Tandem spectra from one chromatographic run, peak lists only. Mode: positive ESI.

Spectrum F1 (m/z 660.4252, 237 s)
m/z: 184.075; 86.099; 125.002; 185.079; 660.425; 81.072; 143.012; 104.109; 519.394; 107.090; 81.034; 98.986; 131.090; 341.309; 87.100; 95.087; 520.402; 119.090; 126.006
height: 1000; 289; 206; 99; 57; 44; 21; 20; 20; 17; 16; 16; 15; 15; 13; 11; 11; 11; 10

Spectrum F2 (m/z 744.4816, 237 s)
m/z: 184.075; 125.002; 86.098; 185.078; 81.072; 744.481; 95.087; 603.529; 104.108; 605.552; 143.012; 87.102; 98.985; 79.056; 97.103
height: 1000; 191; 191; 38; 33; 26; 25; 20; 19; 18; 13; 12; 11; 11; 10

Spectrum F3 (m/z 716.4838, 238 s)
m/z: 184.075; 86.098; 125.002; 185.079; 714.472; 104.109; 716.485; 87.101; 98.987; 143.013
height: 1000; 256; 215; 57; 23; 18; 15; 13; 12; 10

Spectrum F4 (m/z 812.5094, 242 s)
m/z: 184.075; 86.098; 125.002; 185.078; 98.987; 104.108; 95.087; 81.073; 79.057
height: 1000; 199; 138; 61; 18; 16; 15; 14; 14

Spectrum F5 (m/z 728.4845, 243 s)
m/z: 184.075; 86.098; 125.001; 185.079; 728.485; 104.109; 98.985; 79.058; 186.081; 143.010
height: 1000; 332; 216; 43; 40; 23; 14; 12; 11; 10

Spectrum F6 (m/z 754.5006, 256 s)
m/z: 184.075; 86.099; 125.001; 185.079; 104.109; 143.014; 91.056; 81.072; 98.986
height: 1000; 215; 211; 39; 33; 16; 16; 11; 10

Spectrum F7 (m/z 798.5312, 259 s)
m/z: 184.075; 86.099; 125.002; 185.079; 81.072; 104.111; 79.056; 186.078; 93.071; 105.072; 91.057; 87.101; 95.087; 780.549
height: 1000; 186; 140; 63; 22; 21; 16; 15; 14; 14; 12; 12; 12; 11

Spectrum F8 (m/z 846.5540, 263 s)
m/z: 184.075; 86.098; 125.002; 185.078; 104.109; 186.079; 87.102; 846.555; 98.987
height: 1000; 181; 147; 58; 17; 16; 14; 13; 13

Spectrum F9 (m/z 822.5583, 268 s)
m/z: 184.075; 86.098; 125.001; 185.078; 822.556; 79.056; 91.056; 93.072; 98.986; 820.544
height: 1000; 206; 167; 57; 14; 14; 11; 11; 10; 10

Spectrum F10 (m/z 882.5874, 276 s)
m/z: 184.075; 86.099; 125.002; 185.079; 882.584; 104.109; 880.573; 98.986
height: 1000; 170; 136; 59; 27; 17; 16; 11

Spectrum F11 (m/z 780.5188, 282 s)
m/z: 184.075; 86.098; 125.001; 185.077; 81.071; 79.057; 91.056; 93.071; 95.087; 117.070; 105.072; 107.088; 266.289; 104.110; 131.087; 129.071; 119.089; 98.987; 87.102; 83.088; 383.259; 621.489
height: 1000; 198; 172; 60; 37; 35; 34; 29; 25; 22; 19; 16; 15; 15; 14; 14; 13; 13; 13; 12; 12; 12

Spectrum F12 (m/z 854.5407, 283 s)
m/z: 184.075; 86.098; 125.002; 185.078; 104.109; 341.307; 98.985; 95.087; 91.056; 854.552; 186.078
height: 1000; 179; 121; 56; 15; 15; 13; 12; 12; 12; 11

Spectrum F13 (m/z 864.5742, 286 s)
m/z: 184.075; 86.099; 125.002; 185.079; 862.557; 104.109; 143.013; 87.101
height: 1000; 176; 129; 57; 17; 16; 12; 11

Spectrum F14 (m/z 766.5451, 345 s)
m/z: 184.075; 86.098; 125.002; 625.520; 91.056; 81.072; 627.535; 185.079; 95.087; 626.523; 79.056; 93.072; 623.503; 339.291; 119.087; 105.071; 83.088; 341.306; 131.088; 133.103; 628.536; 109.103
height: 1000; 244; 161; 124; 70; 67; 66; 58; 54; 54; 54; 48; 39; 38; 37; 31; 26; 24; 23; 22; 22; 20

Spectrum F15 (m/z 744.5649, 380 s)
m/z: 184.075; 86.099; 125.002; 603.536; 95.087; 604.540; 185.080; 81.071; 93.071; 605.549; 79.056; 109.103; 91.057; 310.309; 263.239; 105.071; 306.282; 104.110; 123.122; 98.986; 83.087; 307.280
height: 1000; 216; 171; 123; 80; 67; 58; 55; 32; 27; 26; 21; 20; 17; 16; 16; 16; 16; 16; 16; 16; 13

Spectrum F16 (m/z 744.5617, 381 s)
m/z: 184.075; 86.099; 125.002; 603.536; 81.072; 95.088; 185.077; 604.540; 79.056; 93.071; 83.087; 91.057; 98.986; 104.110; 306.279; 121.104; 87.100; 143.014; 310.311; 605.550; 107.087; 601.524
height: 1000; 276; 270; 84; 84; 77; 46; 41; 35; 33; 31; 28; 26; 22; 20; 19; 18; 16; 16; 15; 15; 15

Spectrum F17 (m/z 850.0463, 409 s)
m/z: 184.075; 86.099; 125.002; 808.004; 185.079; 245.939; 807.949; 98.985; 808.992; 87.102; 299.930; 543.969; 675.972; 175.989; 319.934; 143.013
height: 1000; 169; 102; 102; 72; 20; 18; 18; 17; 14; 12; 12; 11; 11; 11; 10

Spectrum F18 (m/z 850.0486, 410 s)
m/z: 184.075; 86.098; 125.002; 807.998; 185.079; 104.109; 143.012; 245.939; 319.934; 87.103; 359.945; 175.992
height: 1000; 163; 124; 92; 42; 26; 15; 14; 11; 11; 11; 10

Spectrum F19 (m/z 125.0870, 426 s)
m/z: 84.053; 107.060; 108.066
height: 1000; 392; 266

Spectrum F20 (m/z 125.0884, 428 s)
m/z: 125.086; 83.061
height: 1000; 628

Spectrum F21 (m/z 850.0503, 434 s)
m/z: 184.075; 808.003; 86.099; 125.002; 675.982; 245.938; 185.076; 655.974; 809.006; 91.058; 299.933; 248.915; 431.944; 87.046; 100.077; 451.959; 175.985; 131.087; 254.972; 563.948; 543.950; 297.931
height: 1000; 385; 172; 152; 60; 51; 43; 34; 32; 29; 27; 24; 24; 23; 23; 22; 22; 22; 21; 21; 20; 19

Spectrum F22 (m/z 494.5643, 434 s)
m/z: 494.567; 492.550; 184.076; 184.009; 258.107; 492.504; 113.018; 158.025; 206.083; 242.285; 225.246; 382.826; 163.019; 243.254; 316.201; 271.261; 270.275; 492.041; 492.362
height: 1000; 100; 66; 54; 54; 52; 42; 41; 38; 37; 34; 34; 33; 32; 29; 26; 23; 19; 17

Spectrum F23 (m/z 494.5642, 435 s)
m/z: 494.567; 184.076; 86.098; 242.287; 125.004; 491.010; 254.247; 453.423; 262.886; 126.066; 204.924; 242.243; 85.106; 88.072; 243.112; 137.106; 474.245; 477.963; 191.104; 465.385; 492.540
height: 1000; 153; 146; 70; 56; 38; 34; 33; 32; 31; 31; 28; 27; 27; 24; 22; 22; 22; 21; 20; 11

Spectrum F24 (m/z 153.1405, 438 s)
m/z: 153.140; 110.073; 83.063; 108.044; 95.063; 125.112; 111.100; 82.065; 95.048; 135.049
height: 1000; 226; 169; 109; 99; 89; 87; 82; 65; 50

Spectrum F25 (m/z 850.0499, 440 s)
m/z: 184.075; 808.001; 86.098; 125.001; 245.936; 675.978; 319.938; 185.083; 809.012; 175.990; 850.044; 563.966; 246.922; 92.032; 583.977; 320.923; 105.046; 236.958; 266.928; 391.931; 254.970; 244.923
height: 1000; 484; 294; 127; 75; 70; 67; 63; 55; 42; 42; 39; 37; 34; 31; 28; 27; 26; 26; 25; 25; 23

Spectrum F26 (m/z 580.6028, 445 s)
m/z: 268.301; 184.074; 312.329; 269.304; 266.286; 562.592; 125.000; 86.097; 580.603; 577.517; 313.337; 81.071; 85.104; 83.088; 95.089; 563.598; 286.311; 104.111; 97.098; 121.092; 177.865; 138.066
height: 1000; 332; 301; 171; 121; 98; 89; 86; 61; 52; 48; 33; 33; 32; 31; 31; 27; 25; 25; 23; 23; 20

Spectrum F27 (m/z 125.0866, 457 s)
m/z: 83.063; 125.088; 84.049; 107.061; 85.041; 82.065
height: 1000; 786; 220; 217; 86; 72

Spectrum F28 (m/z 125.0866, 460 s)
m/z: 83.063; 125.083; 84.059; 80.051; 84.083
height: 1000; 923; 165; 105; 105

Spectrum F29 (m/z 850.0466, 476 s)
m/z: 808.001; 184.075; 86.099; 543.966; 245.939; 675.975; 808.999; 850.055; 175.990; 451.956; 266.931; 124.998; 655.978; 247.940; 807.936; 288.007; 340.936; 268.924; 87.045; 246.915; 500.996; 182.967
height: 1000; 575; 139; 135; 121; 105; 98; 86; 80; 68; 66; 65; 64; 57; 55; 50; 50; 47; 44; 44; 44; 43

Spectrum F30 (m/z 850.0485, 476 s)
m/z: 808.000; 184.075; 675.981; 86.098; 808.999; 245.938; 246.923; 125.001; 185.079; 234.967; 92.032; 266.929; 543.959; 583.971; 87.047; 299.927; 180.979; 319.940; 317.938; 104.108; 100.078; 185.953
height: 1000; 616; 210; 154; 151; 136; 115; 110; 88; 82; 78; 71; 64; 62; 61; 60; 59; 56; 53; 51; 50; 50

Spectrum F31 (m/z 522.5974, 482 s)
m/z: 522.600; 184.074; 520.592; 158.984; 85.105; 150.053; 436.487; 520.514; 280.258; 86.099; 281.299; 502.488; 520.344; 266.259; 245.120; 266.287; 143.011; 263.244; 249.015; 519.373; 254.252
height: 1000; 108; 51; 37; 27; 25; 24; 24; 22; 21; 21; 21; 20; 18; 18; 18; 17; 17; 16; 15; 11

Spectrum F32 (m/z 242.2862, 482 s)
m/z: 242.283; 85.104; 91.056; 129.048; 133.026; 172.118; 223.162; 207.131; 158.106; 145.040; 147.039; 130.062; 212.929
height: 1000; 171; 171; 152; 141; 133; 125; 122; 118; 103; 103; 84; 80

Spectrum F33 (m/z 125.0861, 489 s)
m/z: 83.063; 125.083; 107.060; 84.058; 110.085; 84.085; 109.065
height: 1000; 239; 145; 89; 79; 71; 42

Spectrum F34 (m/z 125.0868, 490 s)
m/z: 83.062; 125.085; 84.058; 107.060; 85.084; 109.049
height: 1000; 333; 147; 115; 84; 82

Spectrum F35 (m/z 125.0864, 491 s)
m/z: 83.063; 125.090; 84.067; 107.062; 106.068; 77.042; 95.059; 97.078; 108.066
height: 1000; 322; 185; 135; 116; 105; 102; 74; 52

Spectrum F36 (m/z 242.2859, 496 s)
m/z: 242.288; 147.040; 213.160; 174.104; 129.045; 131.057; 145.034; 163.151; 200.141; 225.136
height: 1000; 151; 135; 127; 114; 102; 98; 94; 73; 65

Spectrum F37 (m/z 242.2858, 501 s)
m/z: 242.287; 134.072; 145.046; 158.073; 81.070; 132.078; 150.067; 129.050; 173.109; 121.091
height: 1000; 130; 119; 97; 89; 82; 61; 58; 50; 35

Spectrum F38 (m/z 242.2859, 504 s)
m/z: 242.287; 113.018; 129.048; 130.062; 175.023; 227.123; 123.082
height: 1000; 248; 195; 147; 137; 104; 68

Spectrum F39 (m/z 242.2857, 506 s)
m/z: 242.288; 129.048; 115.052; 224.107; 85.098; 184.121; 223.163; 131.027; 130.065; 129.101; 130.046
height: 1000; 140; 100; 90; 83; 80; 75; 70; 60; 50; 48

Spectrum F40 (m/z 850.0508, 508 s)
m/z: 807.996; 184.074; 809.005; 245.938; 675.983; 850.054; 86.099; 299.927; 655.979; 319.936; 234.968; 185.949; 431.950; 266.924; 359.952; 247.932; 693.989; 635.970; 81.072; 182.968; 95.012; 248.919
height: 1000; 252; 203; 121; 117; 88; 83; 68; 65; 52; 50; 49; 49; 47; 46; 43; 43; 43; 42; 41; 41; 37

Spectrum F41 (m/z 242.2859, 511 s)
m/z: 242.288; 129.049; 85.105; 131.026; 145.054; 121.102; 95.011; 225.114; 115.016; 135.104; 157.074; 226.101; 127.034; 134.096
height: 1000; 244; 179; 127; 124; 117; 107; 107; 103; 100; 96; 76; 48; 41

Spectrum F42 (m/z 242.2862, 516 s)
m/z: 242.288; 113.018; 226.134; 93.046; 145.047; 175.105; 129.047; 147.100; 214.095; 202.114; 121.074; 131.049
height: 1000; 144; 81; 70; 70; 70; 68; 63; 57; 50; 39; 31

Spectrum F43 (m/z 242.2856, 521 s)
m/z: 242.288; 144.062; 84.084; 113.019; 226.220; 202.117; 129.068; 95.050; 186.043; 223.168; 131.012; 186.102
height: 1000; 108; 97; 95; 89; 79; 68; 61; 61; 61; 53; 50

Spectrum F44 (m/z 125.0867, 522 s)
m/z: 125.090; 83.061; 107.060; 84.056; 80.047
height: 1000; 566; 273; 161; 120

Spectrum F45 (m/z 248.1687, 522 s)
m/z: 124.089; 148.089; 107.063; 188.082; 189.113; 165.114; 149.122; 145.081; 246.236; 202.139; 77.008; 121.077; 84.046; 119.060
height: 1000; 127; 101; 73; 59; 47; 42; 38; 38; 36; 31; 31; 29; 23

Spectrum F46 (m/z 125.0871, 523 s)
m/z: 83.062; 125.088; 107.062; 84.062; 80.052
height: 1000; 809; 413; 278; 216

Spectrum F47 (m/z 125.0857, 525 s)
m/z: 83.062; 107.063; 125.084; 84.047
height: 1000; 564; 564; 228

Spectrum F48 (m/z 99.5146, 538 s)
m/z: 97.013; 92.950; 74.943; 77.000; 89.953; 88.006
height: 1000; 159; 148; 141; 90; 54

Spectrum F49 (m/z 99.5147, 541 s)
m/z: 97.012; 88.007; 93.007; 74.941
height: 1000; 195; 169; 150

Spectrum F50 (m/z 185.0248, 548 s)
m/z: 116.974; 117.982; 101.953; 84.963; 102.970; 93.959; 105.045; 156.973; 164.086; 76.999; 110.976; 121.054; 116.896; 85.962; 119.962; 155.981; 146.987; 167.022; 74.937; 113.964; 134.983; 179.979
height: 1000; 405; 267; 245; 237; 139; 136; 136; 123; 120; 115; 115; 107; 99; 91; 85; 80; 75; 72; 69; 64; 64

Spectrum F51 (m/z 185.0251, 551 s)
m/z: 116.975; 117.983; 134.984; 84.962; 118.971; 134.013; 131.976; 119.964; 102.972; 173.997; 125.972; 93.964; 114.956; 105.041; 159.122; 115.960; 124.088; 94.965; 137.963; 173.049; 142.976; 156.891
height: 1000; 446; 391; 382; 354; 323; 282; 264; 259; 250; 232; 195; 195; 182; 182; 168; 164; 159; 159; 159; 150; 150

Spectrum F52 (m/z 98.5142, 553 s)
m/z: 96.011; 90.950; 87.005; 74.998; 84.004; 93.896; 89.950; 89.942
height: 1000; 588; 405; 195; 149; 149; 88; 69

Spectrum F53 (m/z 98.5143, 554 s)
m/z: 87.007; 90.948; 96.010; 95.009; 84.002; 88.954
height: 1000; 710; 647; 212; 202; 171

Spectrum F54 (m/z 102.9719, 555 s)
m/z: 76.517; 85.525; 84.088; 86.021; 91.717
height: 1000; 296; 165; 110; 38

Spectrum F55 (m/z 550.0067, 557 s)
m/z: 133.973; 247.934; 115.962; 90.949; 95.011; 245.932; 256.967; 526.999; 131.978; 194.949; 74.937; 451.183; 342.916; 404.867; 185.950; 248.914; 378.334; 264.929; 299.895; 292.930; 174.907; 325.663
height: 1000; 575; 385; 358; 190; 186; 183; 181; 168; 161; 157; 154; 143; 141; 136; 136; 134; 132; 128; 121; 114; 112

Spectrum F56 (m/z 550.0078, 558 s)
m/z: 247.933; 133.972; 90.950; 115.963; 117.962; 245.940; 95.013; 131.976; 265.943; 151.988; 246.922; 526.991; 321.934; 259.935; 248.923; 319.938; 299.921; 185.954; 250.916; 358.942; 74.934; 243.944
height: 1000; 856; 722; 635; 575; 492; 425; 398; 348; 344; 321; 318; 311; 294; 291; 284; 274; 264; 264; 264; 231; 217

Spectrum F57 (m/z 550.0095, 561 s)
m/z: 133.972; 247.934; 115.961; 90.951; 185.953; 250.911; 265.946; 151.983; 95.014; 266.926; 234.964; 339.227; 299.931; 140.017; 341.940; 472.945; 269.941; 319.938; 411.949; 363.298; 526.994; 187.944
height: 1000; 757; 558; 472; 335; 273; 231; 202; 199; 178; 175; 166; 160; 157; 157; 157; 154; 145; 142; 140; 140; 131

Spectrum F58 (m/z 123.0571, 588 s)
m/z: 123.057; 80.051; 96.044; 97.008; 78.037; 117.957; 81.058
height: 1000; 618; 106; 63; 56; 50; 45

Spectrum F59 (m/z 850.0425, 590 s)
m/z: 808.001; 809.001; 246.922; 245.937; 299.930; 319.935; 675.985; 232.924; 543.961; 850.053; 359.948; 266.930; 254.971; 263.954; 210.922; 563.967; 243.949; 676.983; 583.956; 693.985; 401.826; 568.875
height: 1000; 300; 171; 165; 163; 145; 120; 99; 98; 94; 91; 90; 85; 81; 78; 75; 72; 67; 66; 66; 61; 59

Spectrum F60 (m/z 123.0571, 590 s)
m/z: 123.058; 80.050; 96.046; 82.937; 99.948
height: 1000; 722; 167; 78; 61

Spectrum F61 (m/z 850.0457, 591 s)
m/z: 808.000; 245.934; 675.982; 809.001; 655.974; 850.040; 543.962; 175.989; 256.963; 563.964; 243.939; 471.954; 359.940; 391.933; 320.922; 339.938; 248.918; 299.921; 564.967; 182.971; 425.098; 267.015
height: 1000; 161; 156; 117; 115; 95; 76; 76; 66; 61; 45; 44; 42; 42; 40; 40; 39; 39; 36; 33; 33; 32

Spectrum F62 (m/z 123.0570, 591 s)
m/z: 80.052; 123.057; 96.052; 105.047; 121.042; 81.053; 78.037
height: 1000; 886; 120; 99; 84; 81; 51

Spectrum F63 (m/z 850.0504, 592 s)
m/z: 808.001; 850.053; 675.975; 320.918; 245.939; 808.996; 230.926; 175.990; 563.970; 182.974; 212.916; 359.937; 693.987; 655.968; 809.982; 656.985; 337.950; 152.017; 565.977; 319.931; 125.993; 266.928
height: 1000; 161; 128; 109; 98; 93; 79; 78; 65; 62; 59; 59; 57; 53; 53; 45; 44; 43; 43; 42; 40; 40

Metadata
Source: Mus musculus
Acquired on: maXis
This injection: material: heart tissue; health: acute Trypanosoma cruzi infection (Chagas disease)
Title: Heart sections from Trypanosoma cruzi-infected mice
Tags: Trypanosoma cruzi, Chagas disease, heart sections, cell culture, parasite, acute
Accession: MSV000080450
